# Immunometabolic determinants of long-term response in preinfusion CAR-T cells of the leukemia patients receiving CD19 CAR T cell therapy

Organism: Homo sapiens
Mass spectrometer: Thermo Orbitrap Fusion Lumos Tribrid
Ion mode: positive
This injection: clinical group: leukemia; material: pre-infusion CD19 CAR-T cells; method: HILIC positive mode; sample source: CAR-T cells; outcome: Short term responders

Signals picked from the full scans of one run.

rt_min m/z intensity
11.34 122.071 1.4e5
11.35 101.071 4.0e5
11.35 107.060 1.2e5
11.37 113.071 6.3e5
11.37 199.108 1.4e5
11.37 95.060 4.7e5
11.37 99.092 1.5e5
11.37 199.039 1.2e5
11.37 154.005 1.1e5
11.37 142.050 9.2e4
11.38 99.055 5.0e5
11.38 179.093 1.4e5
11.38 183.077 9.9e4
11.39 127.087 9.6e5
11.39 124.087 8.7e5
11.39 171.076 1.5e5
11.39 130.106 9.2e4
11.42 87.044 2.3e5
11.42 136.076 1.4e5
11.42 166.097 1.1e5
11.43 113.071 6.7e5
11.43 95.060 5.0e5
11.43 202.127 1.2e5
11.44 200.023 1.0e6
11.44 180.979 4.0e5
11.44 237.979 3.0e5
11.44 98.975 1.9e5
11.44 116.107 1.3e5
11.44 139.018 9.8e4
11.45 83.060 7.1e5
11.45 101.107 6.4e5
11.45 100.076 5.5e5
11.45 218.984 4.8e5
11.45 297.991 3.1e5
11.45 131.082 2.2e5
11.45 117.102 2.1e5
11.45 143.995 9.8e4
11.45 201.123 8.2e5
11.45 88.076 4.3e5
11.45 143.118 3.2e5
11.45 137.071 2.9e5
11.45 87.055 2.4e5
11.45 72.044 2.3e5
11.45 125.036 2.3e5
11.45 130.086 1.8e5
11.45 117.066 1.4e5
11.46 96.056 1.2e5
11.47 275.935 2.7e5
11.47 177.958 2.1e5
11.47 119.060 2.0e5
11.47 195.968 1.8e5
11.47 335.947 1.1e5
11.48 126.055 7.8e5
11.48 109.076 3.3e5
11.48 93.021 2.3e5
11.48 167.081 2.2e5
11.48 139.087 2.0e5
11.48 171.113 1.9e5
11.48 218.934 1.6e5
11.48 128.071 1.5e5
11.48 197.092 1.4e5
11.48 175.108 1.3e5
11.48 147.055 1.0e5
11.49 185.092 3.5e5
11.49 182.032 1.7e5
11.49 127.050 1.0e5
11.50 97.991 2.1e5
11.51 99.055 4.5e5
11.51 214.988 2.1e5
11.51 99.075 1.2e5
11.51 153.979 9.6e4
11.52 124.087 7.2e5
11.52 111.055 6.2e5
11.52 84.044 1.7e5
11.52 315.964 1.6e5
11.52 120.056 1.3e5
11.52 158.081 1.0e5
11.53 95.060 4.6e5
11.53 110.060 3.7e5
11.53 155.082 3.5e5
11.53 187.144 2.0e5
11.53 141.102 1.9e5
11.53 98.060 1.5e5
11.53 138.055 1.4e5
11.53 133.097 1.2e5
11.53 234.957 1.0e5
11.54 145.134 1.2e6
11.54 96.044 1.0e6
11.54 125.071 6.5e5
11.54 104.071 6.4e5
11.54 72.081 2.8e5
11.54 114.111 2.7e5
11.54 114.055 2.4e5
11.54 115.123 2.3e5
11.54 111.092 2.0e5
11.54 137.059 2.0e5
11.54 103.087 2.0e5
11.54 162.076 1.7e5
11.54 178.072 1.2e5
11.55 83.060 7.5e5
11.56 133.076 1.2e5
11.56 159.149 1.8e5
11.56 173.092 1.8e5
11.57 313.964 1.3e5
11.57 291.907 1.0e5
11.58 197.001 7.5e5
11.58 151.097 3.3e5
11.58 199.999 3.2e5
11.58 169.097 2.4e5
11.59 95.060 4.4e5
11.59 262.982 1.1e5
11.60 83.060 6.6e5
11.60 173.985 1.9e5
11.60 256.890 1.0e5
11.61 193.930 1.1e5
11.61 305.967 1.1e5
11.63 124.087 3.6e5
11.63 438.379 9.7e4
11.63 130.159 1.2e6
11.63 192.102 1.1e5
11.64 274.274 2.9e5
11.64 150.091 1.7e5
11.64 256.300 1.1e5
11.66 391.284 1.6e5
11.67 125.071 5.3e5
11.68 142.159 9.2e4
11.69 187.225 7.4e5
11.70 96.044 6.6e5
11.70 83.060 5.9e5
11.71 74.096 7.0e5
11.76 115.087 9.3e5
11.78 154.044 1.7e5
11.79 83.060 5.3e5
11.79 262.907 1.5e5
11.79 178.283 1.5e5
11.86 663.454 9.9e5
11.89 96.044 5.4e5
11.89 680.480 2.1e5
11.94 96.044 4.3e5
11.94 104.071 3.3e5
11.96 130.159 1.2e6
11.97 142.948 4.8e5
11.97 96.044 4.2e5
11.97 381.100 1.1e5
11.99 87.092 4.4e5
11.99 236.998 2.9e5
12.01 164.930 1.5e5
12.03 96.044 4.0e5
12.06 162.907 1.1e5
12.08 74.096 6.8e5
12.10 87.092 4.3e5
12.11 96.044 3.5e5
12.19 83.060 5.1e5
12.20 124.087 3.8e5
12.23 83.060 5.4e5
12.27 100.076 3.3e5
12.29 124.087 5.8e5
12.30 85.076 5.5e5
12.33 87.092 3.3e5
12.33 110.071 1.5e5
12.33 126.103 1.0e5
12.35 266.173 1.3e5
12.35 107.967 9.5e4
12.37 96.044 3.4e5
12.47 87.092 4.2e5
12.54 125.090 1.5e5
12.58 83.060 6.9e5
12.58 101.071 6.2e5
12.58 140.082 3.3e5
12.58 110.071 3.1e5
12.58 122.071 2.3e5
12.58 126.103 2.2e5
12.58 103.087 1.7e5
12.58 119.081 1.7e5
12.58 112.087 1.5e5
12.58 86.084 1.3e5
12.58 128.118 1.3e5
12.58 163.098 1.2e5
12.67 124.087 9.2e5
12.74 98.071 1.1e6
12.74 85.076 8.4e5
12.79 98.071 9.6e5
12.79 122.071 2.0e5
12.82 140.082 3.4e5
12.82 110.071 2.7e5
12.82 85.040 1.2e5
12.83 131.118 9.9e5
12.90 98.071 6.0e5
12.93 124.087 6.5e5
12.97 178.284 1.0e5
12.98 74.096 7.6e5
12.98 113.107 1.1e6
13.00 131.118 8.3e5
13.01 98.071 9.8e5
13.01 140.082 2.5e5
13.02 101.071 5.3e5
13.05 343.173 1.0e5
13.07 113.071 5.8e5
13.07 163.098 1.5e5
13.10 131.118 8.8e5
13.10 101.071 4.7e5
13.10 114.091 4.6e5
13.10 140.082 3.5e5
13.10 125.090 2.7e5
13.10 122.071 2.0e5
13.11 110.071 2.1e5
13.13 130.159 9.4e5
13.15 178.283 1.0e5
13.17 131.118 8.3e5
13.24 149.082 1.4e5
13.24 136.087 1.2e5
13.30 81.045 7.0e5
13.31 85.040 1.5e5
13.32 131.118 7.7e5
13.32 96.056 1.1e5
13.33 113.071 8.5e5
13.33 99.055 6.9e5
13.33 81.045 6.8e5
13.34 138.102 1.1e5
13.36 130.159 1.1e6
13.37 76.039 9.2e4
13.38 86.084 1.7e5
13.38 153.114 1.1e5
13.38 119.081 1.1e5
13.38 158.092 1.0e5
13.39 122.071 3.7e5
13.39 110.071 3.4e5
13.39 166.097 9.7e4
13.40 99.055 1.0e6
13.40 81.045 9.3e5
13.40 113.071 8.8e5
13.40 140.082 5.8e5
13.40 125.090 4.5e5
13.40 163.098 2.9e5
13.40 136.087 1.3e5
13.40 190.109 1.1e5
13.41 124.052 1.0e6
13.41 114.091 4.7e5
13.44 310.115 3.7e5
13.44 214.984 1.1e5
13.45 131.118 8.5e5
13.46 74.096 1.0e6
13.50 179.093 1.7e5
13.50 99.075 1.2e5
13.53 83.060 8.2e5
13.53 101.071 6.6e5
13.53 112.087 2.8e5
13.53 126.103 2.4e5
13.53 119.081 1.5e5
13.53 149.082 1.4e5
13.53 158.092 1.2e5
13.53 167.093 1.1e5
13.53 182.092 9.8e4
13.59 124.052 9.6e5
13.66 125.107 1.2e6
13.69 101.071 1.1e6
13.69 99.055 8.3e5
13.69 140.082 6.1e5
13.69 110.071 5.4e5
13.69 122.071 4.9e5
13.69 112.087 4.8e5
13.69 111.092 2.7e5
13.72 339.180 1.0e5
13.73 350.305 1.1e5
13.76 74.096 1.2e6
13.77 98.071 1.2e6
13.77 83.060 9.9e5
13.77 119.081 1.3e5
13.77 154.072 1.0e5
13.78 124.052 9.6e5
13.79 86.084 1.6e5
13.82 98.071 8.2e5
13.82 112.087 3.0e5
13.82 140.082 2.9e5
13.82 126.103 2.4e5
13.82 163.098 2.1e5
13.82 149.082 1.2e5
13.85 124.052 9.4e5
13.85 295.153 9.9e4
13.88 113.071 8.2e5
13.88 140.082 4.4e5
13.88 101.035 1.1e5
13.89 83.060 1.1e6
13.90 100.076 1.0e6
13.91 124.052 1.0e6
13.91 114.091 5.2e5
13.92 131.118 7.0e5
13.98 163.098 3.7e5
13.98 179.093 1.5e5
13.98 149.082 1.1e5
13.98 136.087 1.1e5
13.99 268.104 7.0e5
13.99 238.144 9.4e4
14.01 83.060 1.1e6
14.01 125.090 3.3e5
14.12 165.113 1.0e5
14.13 197.001 1.2e5
14.14 98.071 1.2e6
14.14 101.071 5.1e5
14.14 140.082 3.5e5
14.14 112.087 2.0e5
14.14 126.103 1.6e5
14.14 86.084 1.4e5
14.14 119.081 1.2e5
14.16 114.091 5.3e5
14.17 124.052 9.4e5
14.19 138.091 5.8e5
14.21 186.231 9.2e4
14.22 100.076 1.1e6
14.26 138.091 6.0e5
14.26 136.087 1.1e5
14.28 113.071 8.6e5
14.28 101.071 7.6e5
14.28 140.082 4.3e5
14.28 110.071 3.8e5
14.28 122.071 3.4e5
14.28 163.098 3.4e5
14.28 112.087 3.0e5
14.28 126.103 2.5e5
14.28 149.082 1.5e5
14.28 165.113 1.5e5
14.28 76.039 1.4e5
14.28 138.103 1.2e5
14.28 179.093 1.2e5
14.28 137.082 1.1e5
14.28 153.113 1.1e5
14.28 96.056 1.1e5
14.28 178.109 1.0e5
14.28 156.077 9.2e4
14.31 100.076 1.2e6
14.31 124.052 9.8e5
14.31 114.091 6.1e5
14.33 138.091 6.7e5
14.34 140.082 4.5e5
14.34 284.295 9.2e4
14.35 100.076 1.2e6
14.38 111.080 2.9e5
14.38 165.102 9.2e4
14.40 114.091 6.9e5
14.41 110.071 3.0e5
14.44 350.305 9.2e4
14.46 124.052 9.6e5
14.46 282.222 1.5e5
14.46 188.958 1.2e5
14.46 436.254 1.2e5
14.46 234.113 1.1e5
14.46 265.180 1.1e5
14.46 306.191 1.0e5
14.49 101.071 6.3e5
14.49 140.082 5.1e5
14.49 110.071 3.8e5
14.49 76.039 1.7e5
14.50 122.071 2.9e5
14.50 112.087 2.1e5
14.50 126.103 1.3e5
14.50 92.037 2.2e5
14.51 332.207 9.3e4
14.52 171.149 4.4e5
14.53 99.055 9.4e5
14.55 124.052 9.2e5
14.57 346.222 9.3e4
14.58 83.060 1.1e6
14.58 680.480 9.3e4
14.59 113.107 1.0e6
14.60 109.101 2.8e5
14.62 138.091 7.1e5
14.62 112.087 2.2e5
14.63 175.112 9.6e4
14.64 124.052 8.7e5
14.67 136.087 1.6e5
14.67 197.001 1.4e5
14.67 137.082 1.2e5
14.67 153.113 1.1e5
14.67 167.093 9.1e4
14.67 81.045 9.2e5
14.68 124.052 8.7e5
14.68 85.040 1.4e5
14.68 371.101 1.0e5
14.71 190.957 1.1e5
14.76 113.071 1.0e6
14.76 101.071 7.4e5
14.76 110.071 7.3e5
14.76 122.071 7.2e5
14.76 140.082 7.1e5
14.76 112.087 6.7e5
14.76 163.098 5.6e5
14.76 151.097 5.3e5
14.76 126.103 4.8e5
14.76 111.092 3.9e5
14.76 136.087 3.8e5
14.76 149.082 3.4e5
14.76 109.076 2.9e5
14.76 138.103 2.6e5
14.76 202.108 2.4e5
14.76 179.093 2.2e5
14.76 99.092 2.0e5
14.76 96.056 1.3e5
14.76 120.056 1.2e5
14.76 482.405 9.2e4
14.80 114.091 7.1e5
14.80 95.085 3.2e5
14.82 98.071 9.9e5
14.82 211.133 1.5e5
14.86 97.076 7.0e5
14.88 124.052 8.0e5
14.88 163.098 4.7e5
14.90 113.107 9.6e5
14.90 147.113 1.6e5
14.96 113.107 9.3e5
14.96 125.090 3.3e5
14.97 114.091 7.2e5
